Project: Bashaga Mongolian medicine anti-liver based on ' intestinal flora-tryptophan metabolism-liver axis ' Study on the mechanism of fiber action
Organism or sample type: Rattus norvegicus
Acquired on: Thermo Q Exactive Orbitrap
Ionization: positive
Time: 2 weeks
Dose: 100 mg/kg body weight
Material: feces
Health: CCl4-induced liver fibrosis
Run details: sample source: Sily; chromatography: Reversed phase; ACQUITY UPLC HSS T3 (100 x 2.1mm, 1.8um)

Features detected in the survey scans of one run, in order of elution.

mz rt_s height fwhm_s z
517.3508 435 6.9e5 12 -
199.1480 435 6.8e5 10 -
489.2977 435 6.8e5 17 -
169.1222 435 6.7e5 10 -
663.4436 435 3.9e5 21 -
369.2779 435 3.4e5 12 -
447.3463 435 3.3e5 10 -
487.3041 435 2.8e5 17 -
255.2106 435 2.3e5 54 -
431.2559 437 2.4e6 8 -
177.1273 437 2.2e6 8 -
398.3049 437 1.9e6 8 -
456.3077 437 1.9e6 8 -
107.0860 437 1.9e6 6 -
838.5023 437 1.9e6 8 -
173.1324 437 1.9e6 10 -
297.2572 437 1.9e6 8 -
393.2993 437 1.8e6 8 -
105.0703 437 1.8e6 8 -
167.1066 437 1.7e6 8 -
211.1480 437 1.7e6 8 -
287.2000 437 1.6e6 8 -
410.3265 437 1.5e6 8 -
829.5551 437 1.5e6 8 -
830.5597 437 1.5e6 8 -
193.1222 437 1.5e6 10 -
225.1636 437 1.5e6 8 -
257.2261 437 1.5e6 8 -
412.2738 437 1.4e6 10 2
665.4596 437 1.4e6 15 1
237.1847 437 1.4e6 8 -
131.0856 437 1.4e6 10 -
217.1950 437 1.4e6 10 -
241.1949 437 1.4e6 10 -
286.2559 437 1.4e6 15 -
163.1116 437 1.2e6 15 -
223.1690 437 1.2e6 10 -
185.1325 437 1.1e6 8 -
229.1585 437 1.1e6 10 -
315.2318 437 1.1e6 8 -
233.1534 437 1.1e6 10 -
834.5078 437 1.1e6 8 1
289.2160 437 1.1e6 8 -
473.3237 437 1.0e6 10 -
564.3311 437 1.0e6 8 -
109.1013 437 9.8e5 8 -
196.3954 437 9.2e5 8 -
515.3707 437 8.7e5 60 1
500.2745 437 8.4e5 8 -
153.0909 437 8.1e5 12 -
143.0855 437 8.0e5 6 -
546.3207 437 7.4e5 8 -
171.1167 437 5.0e5 10 -
515.3346 437 4.0e5 12 -
117.0701 437 4.0e5 12 -
123.1170 437 3.9e5 17 -
283.2052 437 3.6e5 8 -
132.0808 437 3.5e5 15 -
599.3685 437 3.4e5 10 -
514.3171 437 3.3e5 6 -
547.3012 437 3.1e5 23 -
199.1804 437 2.0e5 137 -
481.3288 439 1.9e6 10 1
399.3575 439 1.7e6 8 -
865.5316 439 1.2e6 12 1
291.1953 439 1.2e6 12 -
487.2870 439 1.1e6 8 -
600.3571 439 1.1e6 10 -
507.3086 439 8.3e5 23 -
284.3307 439 8.0e5 12 -
529.2493 439 7.9e5 12 -
426.3570 439 7.6e5 15 -
525.3187 439 7.6e5 25 -
239.1429 439 7.6e5 12 -
311.2731 439 6.8e5 10 -
157.1011 439 5.6e5 10 -
398.2405 439 5.5e5 15 -
309.2053 439 5.5e5 12 -
519.3291 439 5.5e5 15 -
477.3194 439 5.4e5 21 -
155.1066 439 5.3e5 8 -
151.1118 439 4.9e5 10 -
558.4623 439 4.9e5 12 -
929.4790 439 4.8e5 10 -
175.1117 439 4.8e5 12 -
499.3401 439 4.8e5 21 -
892.5501 441 2.1e6 8 1
257.1534 441 1.2e6 8 2
371.2402 441 9.9e5 8 -
516.2337 441 8.1e5 12 -
443.3150 441 8.0e5 10 -
299.2577 441 7.9e5 8 -
248.1482 441 7.7e5 17 -
331.2476 441 7.5e5 8 -
405.3143 441 7.5e5 13 1
670.3629 441 5.2e5 23 -
353.3048 441 4.1e5 25 -
466.2932 441 4.0e5 13 -
245.6454 441 3.9e5 15 -
437.3259 441 3.2e5 25 -
311.1849 441 3.2e5 105 -
415.1876 443 1.4e6 6 -
427.3203 443 1.3e6 9 -
503.3699 443 1.0e6 21 1
437.1698 443 7.9e5 6 -
233.1897 443 6.0e5 9 -
485.3240 443 5.3e5 11 -
470.3624 443 4.5e5 6 -
445.3308 443 4.3e5 11 -
219.1377 443 4.0e5 19 -
475.3037 443 2.4e5 15 -
489.3571 443 2.3e5 103 -
137.0960 443 2.3e5 11 -
331.2063 443 1.7e5 55 -
424.2818 445 8.5e5 11 1
471.3467 445 4.2e5 15 -
394.2772 447 2.2e6 11 1
141.9586 447 1.8e6 11 -
196.0168 447 1.2e6 9 -
441.3721 447 1.0e6 11 1
128.9509 447 9.0e5 9 -
171.9929 447 6.5e5 9 -
529.2716 447 6.0e5 17 -
111.9847 447 5.2e5 9 -
153.0109 447 4.6e5 9 -
125.9864 447 3.9e5 42 -
273.2574 447 3.2e5 9 -
123.0405 447 3.1e5 63 -
184.0029 447 2.6e5 20 -
199.9878 447 2.0e5 52 -
154.0049 447 1.8e5 53 -
358.3676 449 1.4e6 11 -
359.1849 449 9.0e5 13 1
423.3619 449 6.5e5 11 -
437.3410 449 5.8e5 15 1
498.3268 449 5.1e5 28 -
459.3826 449 4.2e5 11 -
391.2451 449 4.0e5 15 -
314.3051 449 3.3e5 9 -
689.3999 449 2.6e5 31 -
453.3359 449 2.4e5 17 -
335.2193 449 2.3e5 17 -
377.2625 449 2.2e5 46 -
439.3205 452 2.3e6 11 1
411.3255 452 1.4e6 11 1
417.2960 452 9.9e5 9 -
381.3147 452 9.0e5 11 -
421.3092 452 8.4e5 9 -
393.3147 452 7.1e5 7 -
209.0959 452 2.6e5 9 -
353.2669 452 2.5e5 13 -
526.3009 452 2.0e5 17 -
401.3415 454 9.8e5 11 1
326.3778 454 8.7e5 15 -
455.3151 454 6.8e5 13 1
297.2323 454 3.3e5 9 -
195.0806 454 3.2e5 15 -
314.3415 454 2.5e5 11 -
348.3258 454 2.1e5 9 -
417.3362 456 1.8e6 11 1
496.3394 456 1.4e6 9 -
462.2976 456 6.3e5 9 1
415.2110 456 3.8e5 11 -
419.3522 456 3.6e5 13 -
437.1933 456 2.9e5 7 -
514.3945 456 2.7e5 9 -
441.3004 456 2.7e5 58 -
449.3263 456 2.6e5 24 -
437.3051 456 2.3e5 15 -
439.2834 456 2.2e5 15 -
304.2998 456 2.1e5 20 -
130.1638 456 1.9e5 15 -
426.3435 458 6.2e5 15 -
287.2579 458 3.9e5 9 -
470.3685 458 3.8e5 9 -
417.2612 458 2.6e5 11 -
309.3265 458 2.0e5 18 -
158.9614 458 1.8e5 50 -
466.3349 460 1.2e6 9 1
485.2491 460 1.1e6 13 1
446.3086 460 5.7e5 7 1
307.2265 460 5.5e5 11 -
488.3169 460 5.2e5 9 -
325.2370 460 3.7e5 18 -
507.2309 460 3.6e5 13 -
448.3254 460 3.5e5 11 -
489.3198 460 2.8e5 13 -
536.3766 460 2.7e5 9 -
347.2212 463 1.0e6 9 -
167.1430 463 4.4e5 9 -
382.3172 463 4.4e5 18 -
370.1887 463 4.3e5 7 -
153.1274 463 4.2e5 11 -
165.0910 463 4.1e5 11 -
185.1537 463 4.0e5 9 -
199.1693 463 3.6e5 11 -
139.1118 463 3.6e5 9 -
197.1536 463 3.5e5 22 -
171.1380 463 3.4e5 9 -
157.1224 463 3.1e5 11 -
293.1746 463 2.8e5 13 -
273.2211 463 2.5e5 11 -
368.1879 463 2.4e5 15 -
631.3586 463 2.3e5 28 -
125.0963 463 2.1e5 15 -
890.4931 463 1.6e5 11 -
302.1855 463 1.6e5 37 -
313.2733 465 2.4e6 9 1
295.2266 465 2.0e6 11 1
504.3082 465 1.1e6 9 1
644.4209 465 1.0e6 13 1
421.3459 465 8.5e5 9 -
677.3709 465 5.2e5 9 -
149.1325 465 5.1e5 11 -
163.1481 465 4.3e5 11 -
181.1587 465 3.9e5 11 -
267.1364 465 3.4e5 9 -
672.4151 465 3.4e5 9 -
683.5066 465 3.3e5 9 -
498.2566 465 3.2e5 9 -
275.1225 465 3.0e5 9 -
195.1744 465 2.3e5 13 -
296.2580 465 2.0e5 11 -
143.1067 465 2.0e5 15 -
130.1640 465 1.9e5 20 -
259.2054 465 1.8e5 13 -
316.2845 465 1.6e5 9 -
383.3306 467 1.4e6 15 1
357.2992 467 4.4e5 13 -
200.2275 467 4.1e5 31 -
365.3200 467 2.2e5 15 -
746.4874 467 1.7e5 9 -
407.2937 467 1.7e5 18 -
251.2003 467 1.6e5 28 -
371.2580 469 9.5e5 9 -
339.2890 469 4.1e5 13 -
291.1952 471 1.0e6 9 -
658.4000 471 8.3e5 18 1
411.3617 471 4.1e5 24 -
309.2055 471 4.0e5 9 -
276.1593 471 2.7e5 9 -
331.1880 471 2.5e5 9 -
641.4020 471 1.9e5 11 -
109.0227 474 5.9e5 9 -
300.2535 474 4.3e5 9 -
546.3561 474 2.1e5 20 -
172.9563 474 1.9e5 11 -
428.3732 476 1.8e6 9 1
417.3362 476 7.9e5 11 -
389.3046 476 7.9e5 11 1
518.3212 476 6.0e5 9 -
386.3495 476 2.1e5 11 -
283.2454 476 2.1e5 11 -
291.2317 476 1.6e5 13 -
441.3725 478 6.0e5 13 1
501.3555 478 5.8e5 24 1
525.3545 478 4.7e5 9 -
349.2348 478 3.6e5 9 -
311.2215 478 3.3e5 11 -
728.4051 478 2.5e5 35 -
443.1826 480 1.5e6 9 1
483.3444 480 1.5e6 11 1
423.3618 480 1.1e6 9 1
465.1647 480 8.1e5 9 -
501.3029 480 7.2e5 11 -
299.2579 480 7.1e5 11 -
407.3304 480 6.4e5 11 -
334.2738 480 4.2e5 11 -
317.2685 480 4.2e5 11 -
460.2092 480 3.8e5 9 -
367.2991 480 3.5e5 9 -
327.0778 480 2.9e5 9 -
661.5240 480 2.5e5 9 -
130.1638 480 1.8e5 18 -
124.0394 480 1.6e5 118 -
351.2504 482 2.0e6 9 1
329.2684 482 1.8e6 9 1
311.2577 482 1.4e6 9 -
423.3255 482 9.1e5 31 -
297.2422 482 8.8e5 9 -
261.2212 482 5.8e5 9 -
370.2950 482 5.3e5 7 -
473.3247 482 3.5e5 13 1
433.3309 482 3.4e5 13 -
461.3259 482 2.1e5 65 -
524.3497 482 1.9e5 11 -
468.3682 485 1.8e6 9 1
459.3467 485 1.7e6 9 1
401.3413 485 1.6e6 9 1
522.3552 485 1.5e6 11 -
431.3119 485 9.7e5 11 1
454.3887 485 7.6e5 9 -
293.2472 485 6.8e5 24 1
413.3412 485 5.5e5 57 1
481.3287 485 3.3e5 24 -
559.4566 485 2.8e5 9 -
427.2838 485 2.3e5 15 -
556.3686 485 2.3e5 13 -
387.2891 487 7.3e5 11 -
455.3516 487 7.0e5 15 1
467.3152 487 6.0e5 11 -
369.2787 487 5.1e5 13 -
485.3255 487 5.0e5 13 1
626.3657 487 4.1e5 9 -
581.4382 487 3.2e5 9 -
529.3476 487 1.7e5 9 -
457.3309 489 1.7e6 20 1
502.2900 489 5.7e5 11 -
421.3095 489 5.2e5 9 -
698.4311 491 1.1e6 9 1
357.2994 491 1.1e6 9 -
339.2891 491 8.4e5 11 -
703.3865 491 8.1e5 9 1
543.2912 491 7.8e5 15 1
265.2525 491 5.8e5 9 -
471.2722 491 2.6e5 9 -
399.3617 491 2.1e5 13 -
200.2499 491 1.9e5 53 -
233.1536 491 1.8e5 13 -
108.0232 491 1.6e5 96 -
554.4202 493 1.7e6 11 1
144.0656 493 1.5e6 11 -
355.2630 493 1.2e6 13 1
427.3029 493 7.2e5 7 -
661.3773 493 4.5e5 7 -
321.2420 493 3.6e5 20 -
656.4210 493 3.5e5 9 -
565.2731 493 3.3e5 13 -
282.2791 493 2.8e5 9 -
659.3530 493 2.8e5 24 1
126.0552 493 2.3e5 9 -
219.1377 493 1.9e5 17 -
345.2039 493 1.7e5 33 -
441.3364 496 1.6e6 15 1
393.2609 496 1.0e6 13 1
271.2265 496 7.3e5 9 -
353.2682 496 7.2e5 15 1
312.3622 496 6.0e5 17 1
305.2472 496 5.0e5 17 -
337.2734 496 4.3e5 15 -
317.2686 496 3.3e5 11 -
473.3084 496 3.0e5 15 -
323.2579 496 2.2e5 17 -
211.1117 496 1.6e5 17 -
435.3466 496 1.6e5 11 -
253.2161 496 1.6e5 11 -
365.2684 498 2.2e6 9 1
255.2317 498 6.5e5 11 -
237.2211 498 6.1e5 11 -
112.5200 498 5.1e5 46 -
219.2107 498 2.7e5 22 -
193.1587 500 2.4e6 9 -
299.2579 500 2.3e6 15 1
189.1637 500 2.1e6 9 -
177.1638 500 2.1e6 9 1
204.1382 500 2.0e6 6 -
359.2942 500 1.8e6 6 -
233.1899 500 1.8e6 9 -
175.1481 500 1.8e6 11 -
219.1742 500 1.5e6 11 -
391.3356 500 1.4e6 9 1
215.1793 500 1.4e6 9 -
187.1481 500 1.3e6 9 -
207.1743 500 1.3e6 9 -
203.1794 500 1.3e6 9 -
221.1899 500 1.2e6 9 -
201.1637 500 1.2e6 9 -
245.1899 500 1.1e6 9 -
161.1325 500 1.0e6 11 -
133.1012 500 8.2e5 11 -
147.1168 500 7.5e5 11 -
313.2520 500 7.2e5 9 -
159.1168 500 6.6e5 11 -
259.2055 500 6.5e5 11 -
149.1325 500 6.5e5 11 -
247.2054 500 6.3e5 6 -
163.1481 500 6.1e5 11 -
229.1948 500 6.1e5 9 -
135.1169 500 5.8e5 11 -
455.3140 500 5.7e5 22 -
515.3345 500 5.3e5 9 -
327.2681 500 5.0e5 9 -
397.3098 500 5.0e5 11 1
121.1014 500 4.9e5 11 -
109.1016 500 4.8e5 13 -
485.3619 500 4.7e5 6 -
145.1012 500 4.7e5 11 -
544.3371 500 4.6e5 9 -
463.3417 500 4.2e5 55 -
397.3464 500 4.0e5 11 -
177.1273 500 3.8e5 11 -
447.3463 500 3.8e5 15 -
131.0856 500 3.6e5 11 -
702.4625 500 3.5e5 15 -
165.1638 500 3.3e5 9 -
475.3409 500 3.1e5 30 -
347.2577 500 3.1e5 9 -
217.1587 500 3.0e5 11 -
647.4485 500 2.9e5 13 -
273.2211 500 2.5e5 13 -
